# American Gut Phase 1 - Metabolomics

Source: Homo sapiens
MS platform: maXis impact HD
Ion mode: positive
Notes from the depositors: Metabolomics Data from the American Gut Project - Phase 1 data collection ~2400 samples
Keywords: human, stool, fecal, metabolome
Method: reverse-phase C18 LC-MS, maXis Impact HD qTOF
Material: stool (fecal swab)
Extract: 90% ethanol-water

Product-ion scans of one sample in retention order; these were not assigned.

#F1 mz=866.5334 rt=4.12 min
866.538, 999; 215.129, 907; 303.182, 343; 304.179, 143; 767.481, 136; 133.089, 134; 259.155, 134; 771.391, 107; 337.139, 95; 415.183, 92; 99.044, 90; 177.113, 90; 749.472, 90; 610.396, 87; 821.102, 80; 216.133, 78; 371.134, 78; 432.174, 78

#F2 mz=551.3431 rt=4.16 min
199.134, 999; 549.341, 438; 300.183, 236; 548.303, 182; 133.085, 176; 469.238, 148; 549.289, 136; 243.174, 124; 109.103, 120; 89.060, 115; 243.155, 115; 200.142, 108; 102.071, 101; 177.114, 100; 150.093, 91; 221.140, 87; 548.066, 87; 183.139, 86

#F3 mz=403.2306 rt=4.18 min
403.233, 999; 359.091, 120; 193.050, 66; 341.035, 53; 288.934, 48; 401.214, 48; 115.961, 46; 163.116, 46; 155.099, 42; 188.103, 40; 207.093, 40; 308.005, 40; 401.291, 40; 287.125, 39; 89.060, 37; 149.102, 35; 262.147, 35; 149.021, 34

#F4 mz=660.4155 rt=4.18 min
229.145, 999; 660.410, 782; 133.088, 433; 89.060, 375; 273.171, 274; 643.397, 267; 625.386, 242; 147.122, 168; 177.113, 134; 230.143, 127; 221.141, 110; 541.221, 108; 255.163, 106; 581.365, 94; 175.097, 90; 199.126, 85; 537.288, 85; 657.882, 85

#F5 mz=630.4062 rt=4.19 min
199.133, 999; 630.407, 935; 89.061, 504; 133.087, 464; 177.113, 325; 221.139, 163; 595.365, 161; 243.156, 153; 200.140, 147; 80.055, 137; 146.094, 135; 155.103, 128; 102.068, 112; 124.084, 97; 180.104, 93; 235.796, 91; 166.092, 84; 627.331, 84

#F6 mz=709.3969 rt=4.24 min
709.393, 999; 133.088, 125; 265.160, 121; 212.129, 116; 124.080, 96; 417.126, 91; 426.115, 89; 625.402, 89; 707.876, 89; 177.110, 87; 80.056, 82; 355.198, 82; 693.363, 82; 220.104, 80; 283.178, 80; 598.768, 80; 686.968, 80; 245.188, 78

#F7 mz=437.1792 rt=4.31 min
437.181, 999; 377.156, 500; 235.133, 336; 131.087, 156; 317.147, 154; 379.169, 143; 237.154, 123; 135.118, 108; 299.192, 99; 115.073, 97; 222.051, 90; 175.113, 83; 125.094, 79; 133.090, 77; 184.089, 77; 249.131, 77; 109.069, 75; 146.098, 75

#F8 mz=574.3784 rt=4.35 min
143.109, 999; 574.387, 637; 89.061, 222; 133.087, 168; 557.351, 151; 144.113, 140; 177.116, 140; 558.356, 97; 572.245, 67; 145.114, 56; 164.076, 55; 571.113, 49; 129.074, 48; 557.749, 46; 161.069, 45; 236.147, 43; 571.295, 43; 511.208, 41

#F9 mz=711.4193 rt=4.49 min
711.415, 999; 87.046, 108; 303.165, 103; 124.084, 99; 210.117, 94; 153.058, 84; 231.946, 72; 331.208, 71; 358.706, 69; 647.380, 67; 367.190, 66; 428.238, 64; 245.143, 62; 369.200, 61; 548.651, 61; 211.100, 59; 306.181, 59; 594.338, 57

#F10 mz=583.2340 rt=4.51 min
583.229, 999; 523.207, 222; 133.088, 219; 345.163, 219; 221.141, 194; 177.116, 184; 89.061, 180; 558.019, 170; 524.211, 156; 103.039, 153; 465.206, 146; 155.108, 142; 87.045, 139; 519.009, 139; 141.077, 125; 143.090, 121; 144.077, 121; 269.025, 121

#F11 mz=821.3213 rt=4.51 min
821.321, 999; 430.123, 347; 819.420, 153; 89.063, 147; 597.308, 147; 474.135, 130; 817.276, 128; 817.351, 125; 385.088, 114; 429.123, 103; 386.096, 100; 696.424, 100; 168.017, 86; 177.116, 86; 357.053, 86; 281.127, 80; 175.122, 78; 391.141, 78

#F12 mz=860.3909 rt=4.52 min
429.116, 999; 860.392, 811; 133.086, 642; 385.093, 502; 285.165, 321; 117.092, 315; 89.058, 309; 430.116, 291; 359.080, 248; 90.066, 224; 126.097, 224; 856.982, 218; 237.085, 212; 347.171, 212; 426.077, 212; 856.473, 212; 857.441, 212; 156.090, 206

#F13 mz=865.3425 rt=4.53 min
865.345, 999; 429.120, 151; 862.388, 148; 301.166, 129; 308.142, 127; 721.565, 124; 863.427, 116; 635.892, 113; 481.035, 110; 767.451, 108; 748.227, 105; 679.324, 100; 545.274, 97; 745.379, 97; 833.427, 97; 205.153, 94; 630.324, 94; 780.511, 94

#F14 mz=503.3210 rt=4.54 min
503.320, 999; 501.275, 239; 133.090, 184; 446.241, 135; 231.168, 118; 438.245, 118; 149.091, 112; 201.116, 107; 374.154, 107; 479.058, 107; 89.059, 101; 184.133, 101; 375.199, 92; 95.083, 89; 197.018, 89; 217.192, 89; 443.257, 89; 475.159, 89

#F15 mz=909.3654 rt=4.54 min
909.371, 999; 429.117, 239; 907.435, 147; 193.053, 125; 195.125, 109; 907.521, 109; 299.126, 103; 563.009, 103; 384.241, 97; 299.157, 95; 847.385, 92; 161.131, 86; 310.186, 86; 728.807, 86; 266.200, 83; 304.166, 83; 489.214, 83; 891.458, 83

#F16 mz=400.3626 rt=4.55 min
398.343, 999; 400.357, 432; 398.182, 74; 382.320, 56; 311.094, 43; 356.962, 41; 239.161, 40; 346.008, 40; 234.189, 38; 386.216, 38; 245.952, 36; 249.141, 35; 367.001, 35; 170.107, 34; 273.166, 34; 130.076, 33; 138.994, 32; 219.135, 29

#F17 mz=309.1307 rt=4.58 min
309.133, 999; 125.102, 156; 151.069, 91; 219.076, 82; 105.069, 79; 162.138, 77; 169.102, 74; 203.093, 68; 295.919, 68; 123.081, 62; 178.990, 62; 249.173, 62; 149.134, 60; 179.868, 51; 197.106, 51; 261.016, 51

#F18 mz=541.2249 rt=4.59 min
541.227, 999; 539.212, 375; 133.084, 312; 219.136, 223; 301.153, 220; 89.061, 217; 304.302, 181; 481.208, 151; 461.678, 141; 539.259, 141; 359.150, 125; 539.338, 125; 185.130, 118; 201.124, 115; 257.101, 115; 280.144, 112; 217.110, 108; 482.210, 108

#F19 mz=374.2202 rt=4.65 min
237.149, 999; 299.186, 265; 239.167, 223; 177.127, 201; 107.088, 160; 161.135, 133; 133.101, 130; 372.245, 113; 121.103, 108; 225.055, 96; 353.096, 88; 89.045, 86; 119.087, 86; 135.125, 86; 257.113, 83; 81.071, 81; 95.083, 81; 139.050, 81

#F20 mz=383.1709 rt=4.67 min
383.171, 999; 381.189, 862; 323.146, 150; 321.167, 114; 121.103, 108; 79.055, 73; 119.084, 42; 322.167, 42; 87.043, 40; 161.134, 40; 381.145, 38; 239.168, 36; 123.080, 31; 261.147, 30; 93.072, 28; 139.109, 26; 263.120, 25; 109.102, 24

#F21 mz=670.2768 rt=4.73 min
670.275, 999; 609.250, 813; 89.063, 658; 221.143, 588; 549.236, 418; 287.165, 387; 419.135, 372; 612.269, 356; 657.447, 356; 114.084, 317; 624.208, 317; 660.233, 317; 655.343, 302; 601.386, 294; 572.505, 287; 667.437, 279; 159.118, 271; 550.999, 271

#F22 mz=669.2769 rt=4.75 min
669.271, 999; 89.061, 417; 609.244, 290; 169.122, 194; 429.185, 163; 437.228, 146; 232.131, 135; 227.157, 132; 119.122, 115; 353.213, 115; 134.102, 113; 155.102, 113; 481.226, 113; 419.915, 110; 639.420, 110; 205.108, 104; 228.168, 104; 200.134, 101

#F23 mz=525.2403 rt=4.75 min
465.205, 999; 523.289, 823; 385.204, 752; 507.271, 515; 286.152, 494; 147.117, 484; 467.230, 463; 225.184, 432; 124.080, 371; 211.023, 371; 184.143, 360; 87.043, 350; 319.170, 329; 145.102, 319; 331.233, 319; 119.091, 309; 144.099, 309; 161.119, 299

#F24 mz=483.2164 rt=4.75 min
483.218, 999; 481.208, 522; 363.175, 171; 331.060, 147; 423.190, 147; 109.092, 138; 89.063, 126; 177.169, 123; 301.140, 120; 481.287, 108; 99.042, 102; 95.051, 99; 134.066, 96; 243.136, 96; 301.183, 93; 219.139, 90; 350.190, 90; 136.930, 87

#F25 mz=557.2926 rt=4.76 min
557.294, 999; 555.246, 288; 175.131, 267; 541.394, 255; 131.068, 151; 117.090, 141; 133.087, 137; 555.307, 116; 380.250, 104; 80.058, 100; 241.183, 89; 542.391, 87; 223.164, 85; 234.187, 85; 155.097, 81; 124.076, 79; 199.173, 79; 435.204, 79

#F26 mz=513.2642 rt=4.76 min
513.268, 999; 331.159, 123; 331.216, 121; 380.331, 111; 135.112, 101; 216.134, 101; 191.205, 96; 155.064, 93; 133.086, 86; 344.707, 84; 231.134, 81; 481.263, 81; 374.112, 79; 395.313, 79; 511.244, 79; 167.063, 76; 193.102, 76; 225.005, 76

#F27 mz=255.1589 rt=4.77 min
255.156, 999; 81.070, 121; 233.138, 90; 238.154, 77; 133.087, 69; 167.022, 64; 243.129, 59; 137.137, 51; 122.112, 46; 131.082, 46; 239.145, 46

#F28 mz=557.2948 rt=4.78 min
557.297, 999; 117.095, 113; 233.177, 106; 177.114, 87; 143.112, 75; 495.214, 68; 555.246, 59; 379.121, 58; 381.189, 55; 175.135, 54; 399.130, 53; 135.012, 51; 429.125, 50; 436.169, 49; 299.179, 47; 178.122, 46; 292.228, 46; 361.718, 46

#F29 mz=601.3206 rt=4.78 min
601.321, 999; 599.260, 218; 87.044, 131; 89.062, 96; 185.132, 88; 543.487, 80; 539.260, 68; 599.349, 64; 599.654, 57; 561.344, 54; 180.107, 53; 387.193, 53; 498.835, 53; 589.763, 53; 437.906, 51; 133.084, 50; 420.133, 50; 451.265, 49

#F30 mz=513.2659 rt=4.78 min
513.272, 999; 511.242, 164; 215.141, 94; 118.093, 58; 219.144, 58; 314.841, 56; 127.077, 55; 159.074, 55; 315.174, 53; 493.249, 53; 215.085, 51; 101.061, 50; 115.074, 50; 109.102, 48; 118.068, 48; 289.176, 48; 505.276, 48; 281.158, 46

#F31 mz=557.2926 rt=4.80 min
557.294, 999; 555.248, 165; 117.091, 121; 133.087, 91; 215.136, 71; 221.143, 68; 391.744, 62; 495.979, 61; 554.846, 58; 80.058, 57; 199.124, 53; 209.148, 51; 425.275, 50; 237.224, 48; 547.331, 47; 519.546, 44; 542.314, 44; 216.130, 43

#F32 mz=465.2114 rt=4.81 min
465.213, 999; 203.145, 110; 347.193, 100; 285.150, 86; 414.156, 81; 387.198, 76; 381.772, 72; 109.067, 60; 146.089, 60; 117.070, 58; 287.157, 57; 387.252, 53; 407.196, 53; 361.112, 50; 145.103, 48; 318.094, 48; 347.053, 48; 101.062, 46

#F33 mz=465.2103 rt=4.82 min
465.214, 999; 147.121, 233; 120.091, 205; 163.152, 157; 203.144, 143; 101.062, 132; 320.243, 129; 225.056, 126; 327.196, 118; 346.172, 115; 405.181, 112; 107.075, 107; 266.194, 107; 282.123, 101; 321.138, 101; 160.127, 98; 205.161, 98; 157.083, 93

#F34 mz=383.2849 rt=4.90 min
171.139, 999; 365.255, 174; 172.143, 128; 381.191, 26; 89.060, 25; 133.089, 23; 173.146, 20; 366.257, 20; 239.154, 10; 381.311, 10

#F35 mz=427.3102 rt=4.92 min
171.139, 999; 409.279, 159; 172.142, 123; 410.284, 54; 89.061, 22; 133.087, 22; 427.312, 15; 173.144, 13

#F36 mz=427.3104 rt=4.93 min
171.139, 999; 409.278, 144; 172.141, 94; 410.282, 35; 177.112, 22; 89.060, 22; 133.086, 21; 173.145, 17; 425.211, 17; 427.309, 16

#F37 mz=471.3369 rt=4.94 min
171.139, 999; 453.306, 163; 172.143, 110; 469.207, 62; 454.310, 48; 133.086, 41; 471.336, 35; 89.061, 26; 147.118, 17; 173.146, 13; 303.219, 13; 177.111, 12; 409.181, 12; 455.312, 11

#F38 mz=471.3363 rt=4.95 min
171.139, 999; 453.306, 164; 172.142, 108; 454.307, 54; 133.088, 39; 89.060, 38; 471.335, 29; 469.205, 21; 177.114, 17

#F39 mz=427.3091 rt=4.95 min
171.140, 999; 409.283, 156; 172.142, 116; 410.281, 40; 89.059, 25; 133.086, 19; 427.309, 19; 173.145, 18; 425.217, 14; 127.110, 13; 145.053, 12; 177.111, 12

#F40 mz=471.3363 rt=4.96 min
171.139, 999; 453.306, 156; 172.142, 84; 454.310, 47; 89.060, 37; 133.087, 29; 471.332, 25; 177.112, 16; 303.217, 13

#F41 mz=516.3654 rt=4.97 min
171.139, 999; 514.359, 238; 497.333, 181; 172.143, 111; 498.337, 47; 89.060, 41; 133.087, 30; 177.114, 27; 516.364, 15; 303.214, 12; 221.139, 10

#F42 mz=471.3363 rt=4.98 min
171.139, 999; 453.306, 167; 172.142, 100; 454.308, 50; 133.086, 28; 89.060, 27; 471.333, 21; 177.113, 16; 469.201, 10

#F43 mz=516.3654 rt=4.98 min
171.139, 999; 514.360, 205; 497.333, 157; 172.143, 104; 89.060, 45; 498.337, 43; 133.087, 43; 177.112, 16; 303.215, 13; 499.340, 13

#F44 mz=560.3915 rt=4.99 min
171.139, 999; 558.386, 338; 541.359, 178; 172.142, 121; 133.087, 65; 89.060, 51; 542.363, 49; 177.114, 23; 560.389, 17; 303.219, 16; 419.227, 13; 543.367, 12; 221.138, 10

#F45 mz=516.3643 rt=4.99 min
171.139, 999; 514.359, 205; 497.333, 162; 172.143, 112; 89.060, 42; 498.337, 42; 133.086, 38; 177.113, 23; 516.368, 15; 173.146, 12; 215.165, 12; 499.340, 10; 303.221, 10

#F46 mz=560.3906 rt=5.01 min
171.139, 999; 558.385, 357; 541.358, 165; 172.142, 102; 133.087, 61; 89.061, 40; 542.362, 40; 177.112, 29; 560.392, 19; 419.227, 13; 303.218, 13; 215.166, 11; 543.362, 10

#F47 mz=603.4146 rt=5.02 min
171.139, 999; 603.415, 197; 585.385, 181; 172.142, 93; 133.087, 70; 586.389, 66; 89.060, 59; 177.113, 36; 303.217, 22; 587.393, 17; 215.164, 11; 463.249, 10

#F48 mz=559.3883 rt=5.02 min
171.139, 999; 541.359, 160; 172.143, 104; 559.387, 91; 133.087, 45; 542.361, 43; 89.060, 38; 177.113, 25; 173.143, 12

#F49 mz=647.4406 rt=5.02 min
171.139, 999; 647.440, 150; 172.142, 98; 629.412, 93; 89.060, 78; 133.087, 73; 630.416, 43; 177.113, 29; 507.282, 17; 631.419, 11; 215.165, 11; 303.216, 10

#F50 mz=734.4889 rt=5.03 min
171.139, 999; 734.488, 581; 172.142, 93; 133.087, 83; 717.464, 71; 89.060, 68; 718.466, 33; 177.116, 29; 215.164, 20; 595.328, 15; 131.070, 13; 259.194, 13; 673.435, 12; 87.045, 12

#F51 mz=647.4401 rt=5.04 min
171.139, 999; 647.440, 174; 629.410, 104; 172.143, 100; 133.087, 72; 89.060, 70; 630.415, 39; 177.113, 34; 215.163, 13; 631.418, 12; 173.145, 11; 507.274, 11

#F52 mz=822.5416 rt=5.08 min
171.139, 999; 822.541, 615; 133.086, 111; 89.060, 78; 172.143, 75; 177.113, 46; 805.518, 44; 806.521, 19; 303.215, 15; 215.163, 15; 766.386, 14; 265.161, 14; 347.240, 13; 87.046, 12; 581.288, 11

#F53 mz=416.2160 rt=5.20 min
119.086, 999; 135.079, 130; 120.090, 109; 147.068, 38; 281.134, 33; 341.184, 27; 355.125, 27; 107.085, 25; 391.145, 25; 153.088, 22; 129.057, 21; 102.047, 20; 409.165, 20; 185.027, 19; 108.090, 18; 157.091, 18; 175.145, 18; 145.050, 17

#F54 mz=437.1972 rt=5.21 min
437.194, 999; 222.976, 152; 389.115, 105; 430.140, 105; 391.151, 96; 241.180, 91; 245.059, 86; 369.070, 86; 387.092, 86; 297.225, 82; 407.122, 82; 202.023, 79; 222.156, 75; 411.168, 75; 412.118, 72; 129.057, 70; 416.195, 68; 116.996, 65

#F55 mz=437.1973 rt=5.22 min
437.191, 999; 89.061, 164; 361.228, 121; 412.120, 94; 109.100, 89; 435.355, 86; 289.176, 83; 412.185, 83; 390.133, 81; 195.031, 73; 431.191, 73; 390.092, 71; 131.080, 68; 391.148, 68; 310.200, 66; 397.114, 66; 333.298, 63; 357.269, 63

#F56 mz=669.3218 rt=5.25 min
357.146, 999; 571.348, 318; 489.343, 172; 572.346, 141; 359.147, 119; 358.147, 98; 89.060, 96; 133.087, 96; 343.143, 77; 87.046, 71; 391.151, 71; 254.138, 69; 317.178, 69; 490.345, 67; 171.137, 64; 570.413, 64; 632.281, 59; 182.113, 57

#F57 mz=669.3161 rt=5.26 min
357.148, 999; 669.310, 266; 489.342, 242; 571.347, 218; 358.152, 203; 89.060, 136; 87.046, 122; 199.135, 106; 609.281, 77; 377.143, 76; 105.984, 70; 442.282, 67; 357.091, 66; 335.169, 64; 391.174, 64; 309.192, 63; 667.337, 60; 572.360, 59

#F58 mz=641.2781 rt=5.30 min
641.284, 999; 639.299, 752; 199.150, 303; 581.263, 226; 521.234, 118; 200.152, 97; 171.118, 88; 461.211, 70; 323.262, 63; 157.100, 62; 579.287, 56; 129.071, 53; 93.069, 51; 253.215, 44; 259.170, 42; 85.064, 41; 170.117, 40; 117.073, 39

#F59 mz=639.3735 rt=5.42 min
345.212, 999; 313.185, 814; 327.200, 751; 331.198, 668; 579.275, 618; 309.193, 307; 199.152, 253; 636.370, 243; 315.179, 225; 346.206, 223; 459.238, 210; 185.030, 165; 87.047, 162; 143.084, 158; 269.210, 158; 519.255, 155; 119.088, 151; 325.252, 151

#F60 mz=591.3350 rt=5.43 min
591.336, 999; 588.388, 97; 589.359, 88; 183.120, 84; 588.337, 74; 89.058, 73; 415.244, 67; 473.916, 57; 513.255, 57; 589.315, 53; 229.159, 52; 292.090, 49; 555.465, 49; 166.083, 48; 268.195, 48; 232.131, 47; 283.040, 45; 163.107, 44

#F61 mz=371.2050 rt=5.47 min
371.206, 999; 369.228, 52; 252.106, 45; 195.077, 40; 109.065, 37; 222.093, 35; 334.173, 34; 210.088, 32; 223.095, 32; 271.134, 27; 172.017, 26; 328.157, 26; 369.348, 26; 249.185, 25; 352.271, 25; 187.026, 23; 131.089, 20; 355.269, 20

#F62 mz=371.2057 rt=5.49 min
371.203, 999; 328.207, 145; 169.105, 75; 91.056, 59; 240.998, 57; 334.949, 49; 121.102, 46; 369.217, 44; 149.094, 42; 202.169, 42; 289.125, 42; 201.129, 41; 347.206, 41; 258.123, 40; 329.218, 40; 175.149, 37; 221.102, 36; 278.112, 36

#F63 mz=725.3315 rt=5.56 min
725.340, 999; 425.239, 167; 666.326, 149; 545.272, 135; 665.316, 133; 131.087, 131; 485.242, 96; 723.419, 85; 183.116, 77; 81.073, 75; 169.103, 75; 607.307, 70; 89.060, 68; 371.160, 67; 119.090, 65; 130.073, 63; 265.195, 63; 667.290, 63

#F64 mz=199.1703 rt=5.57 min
199.171, 999; 181.151, 39; 128.950, 37; 97.064, 30

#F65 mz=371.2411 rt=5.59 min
371.241, 999; 347.207, 8; 138.058, 6; 201.045, 6; 251.199, 6; 195.049, 6; 95.087, 5; 118.850, 5

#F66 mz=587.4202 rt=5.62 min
199.171, 999; 569.390, 164; 200.174, 120; 587.417, 113; 89.060, 48; 133.087, 47; 570.392, 46; 201.177, 19; 177.114, 19; 584.282, 11

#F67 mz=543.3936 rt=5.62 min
199.170, 999; 525.363, 149; 200.174, 120; 543.393, 77; 526.368, 51; 89.060, 40; 133.087, 35; 177.113, 22; 201.175, 13

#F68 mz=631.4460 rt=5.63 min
199.171, 999; 631.446, 218; 613.417, 150; 200.174, 139; 89.061, 55; 614.424, 52; 133.087, 51; 177.113, 18; 201.177, 17; 243.195, 14; 221.139, 12; 331.251, 11

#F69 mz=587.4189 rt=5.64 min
199.171, 999; 569.389, 127; 587.421, 113; 200.173, 111; 133.087, 48; 89.060, 41; 570.393, 38; 177.113, 35; 201.176, 15; 419.229, 11; 571.399, 11

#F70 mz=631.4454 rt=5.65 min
199.170, 999; 631.446, 145; 200.173, 132; 613.415, 104; 133.087, 59; 89.060, 52; 614.416, 30; 177.113, 24; 463.253, 13; 201.175, 13; 243.198, 11; 615.417, 11

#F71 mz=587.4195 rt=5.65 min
199.170, 999; 200.174, 130; 569.390, 115; 587.421, 111; 89.061, 60; 133.087, 51; 570.391, 41; 177.112, 23; 419.224, 13; 201.178, 10

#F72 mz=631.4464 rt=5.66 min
199.171, 999; 631.445, 125; 613.417, 119; 200.174, 118; 133.087, 63; 89.060, 55; 614.420, 24; 177.115, 19; 243.196, 16; 463.253, 14

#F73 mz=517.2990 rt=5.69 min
517.298, 999; 459.296, 63; 199.171, 36; 363.161, 29; 89.061, 25; 227.196, 20; 319.129, 18; 460.297, 17; 484.580, 15; 473.274, 14; 121.097, 13; 200.176, 12; 401.257, 12; 129.074, 12; 179.103, 11; 369.073, 11; 434.968, 11; 199.136, 10

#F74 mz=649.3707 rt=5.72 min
649.378, 999; 327.201, 107; 647.439, 57; 598.423, 56; 133.087, 54; 177.118, 52; 227.201, 51; 227.177, 41; 591.377, 41; 287.203, 40; 188.103, 38; 345.208, 38; 646.451, 34; 647.342, 34; 201.113, 32; 587.312, 31; 229.147, 30; 347.223, 30
